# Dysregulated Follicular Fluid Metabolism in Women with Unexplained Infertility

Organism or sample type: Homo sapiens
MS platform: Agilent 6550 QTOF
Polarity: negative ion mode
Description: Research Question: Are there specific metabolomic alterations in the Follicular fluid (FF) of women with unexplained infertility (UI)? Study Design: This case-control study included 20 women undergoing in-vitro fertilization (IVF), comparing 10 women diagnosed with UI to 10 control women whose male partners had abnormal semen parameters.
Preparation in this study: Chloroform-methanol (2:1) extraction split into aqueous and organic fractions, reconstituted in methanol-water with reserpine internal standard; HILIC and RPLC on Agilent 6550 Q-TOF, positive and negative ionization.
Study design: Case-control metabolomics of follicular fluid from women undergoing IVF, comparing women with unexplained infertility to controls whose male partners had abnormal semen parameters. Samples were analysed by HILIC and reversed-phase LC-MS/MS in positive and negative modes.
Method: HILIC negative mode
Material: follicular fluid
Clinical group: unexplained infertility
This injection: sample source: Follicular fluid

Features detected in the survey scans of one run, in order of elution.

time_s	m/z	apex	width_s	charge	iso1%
184	543.0193	3.0e2	17	-	-
185	179.0543	5.3e2	11	-	-
185	183.9132	3.9e2	11	-	-
186	134.9893	4.1e2	11	-	-
186	306.9394	3.7e2	11	-	-
187	182.9552	7.0e2	24	-	-
187	154.9579	6.2e2	6	-	-
187	148.9468	4.5e2	9	-	-
187	315.8315	4.1e2	7	-	-
188	142.0651	4.1e2	7	-	-
189	211.9701	9.6e2	10	-	-
189	424.0639	7.4e2	85	-	-
189	439.0956	5.1e2	8	-	-
189	258.8205	4.1e2	16	-	-
189	137.0248	3.6e2	14	-	-
190	210.9513	7.0e2	18	-	-
190	202.7992	3.4e2	4	-	-
191	115.0030	1.0e3	27	-	-
191	222.8437	5.5e2	17	-	-
192	150.9818	3.9e2	9	-	-
192	320.0523	3.1e2	12	-	-
193	172.9962	4.4e2	24	-	-
195	158.9777	7.4e2	21	-	-
195	220.8484	5.9e2	12	-	-
196	476.1118	5.2e2	12	-	-
196	151.9200	4.3e2	13	-	-
196	104.9598	3.8e2	8	-	-
197	185.8764	7.0e2	13	-	-
197	469.0437	3.9e2	9	-	-
198	263.8508	6.6e2	11	-	-
198	114.9993	5.2e2	7	-	-
198	148.9495	5.0e2	30	-	-
198	134.9905	3.7e2	11	-	-
198	249.0385	3.5e2	14	-	-
198	292.8919	2.8e2	9	-	-
199	206.8697	7.7e2	15	-	-
199	463.0259	3.4e2	8	-	-
200	363.0427	5.0e2	44	-	-
200	208.8677	4.9e2	25	-	-
201	138.9194	6.3e2	28	-	-
202	170.8930	5.8e2	16	-	-
203	210.9479	6.0e2	21	-	-
203	182.9547	4.8e2	13	-	-
204	239.0652	7.2e2	19	-	-
204	217.8486	6.8e2	10	-	-
204	143.8665	5.8e2	21	-	-
205	141.8689	8.1e2	40	-	-
205	165.8404	6.9e2	12	-	-
205	206.9729	6.0e2	18	-	-
205	208.0431	2.5e2	11	-	-
208	128.0330	8.3e2	7	-	-
208	103.0399	6.2e2	12	-	-
208	140.9183	6.1e2	25	-	-
208	363.0402	4.3e2	11	-	-
208	263.8543	3.7e2	7	-	-
208	121.0283	3.6e2	24	-	-
208	482.0181	3.1e2	7	-	-
209	265.8510	6.7e2	29	-	-
209	186.8720	5.4e2	18	-	-
209	222.8420	5.0e2	16	-	-
210	134.9877	3.6e2	11	-	-
210	119.9147	3.0e2	15	-	-
211	207.9310	8.3e2	69	-	-
211	145.9305	8.1e2	25	-	-
211	202.8024	7.1e2	27	-	-
211	220.8461	6.3e2	34	-	-
211	181.8362	4.8e2	12	-	-
211	200.9220	4.4e2	7	-	-
211	136.9177	4.3e2	18	-	-
212	146.9403	3.8e2	7	-	-
212	230.8482	2.8e2	12	-	-
213	128.0358	1.0e3	4	-	-
213	255.2333	7.6e2	85	-	-
213	120.9367	6.1e2	34	-	-
213	130.0506	5.2e2	27	-	-
213	160.9770	2.9e2	9	-	-
214	210.9512	5.0e2	7	-	-
216	151.9204	4.1e2	9	-	-
218	300.0486	6.8e2	52	-	-
218	206.8709	5.8e2	14	-	-
218	150.9836	3.7e2	8	-	-
220	215.8686	4.7e2	27	-	-
220	115.0030	4.6e2	18	-	-
221	256.9559	4.4e2	20	-	-
221	261.8138	3.9e2	15	-	-
221	154.9582	3.7e2	8	-	-
222	148.9493	6.4e2	12	-	-
222	150.9473	4.7e2	12	-	-
222	264.9938	3.9e2	9	-	-
223	132.9955	9.4e2	36	-	-
223	114.9889	4.5e2	14	-	-
224	256.8226	4.5e2	7	-	-
225	263.8473	4.0e2	9	-	-
226	121.0298	4.9e2	28	-	-
226	163.0012	4.6e2	13	-	-
226	175.9599	4.0e2	17	-	-
226	151.9175	3.1e2	8	-	-
227	136.9113	4.3e2	12	-	-
228	160.9757	4.4e2	8	-	-
228	116.9948	4.2e2	13	-	-
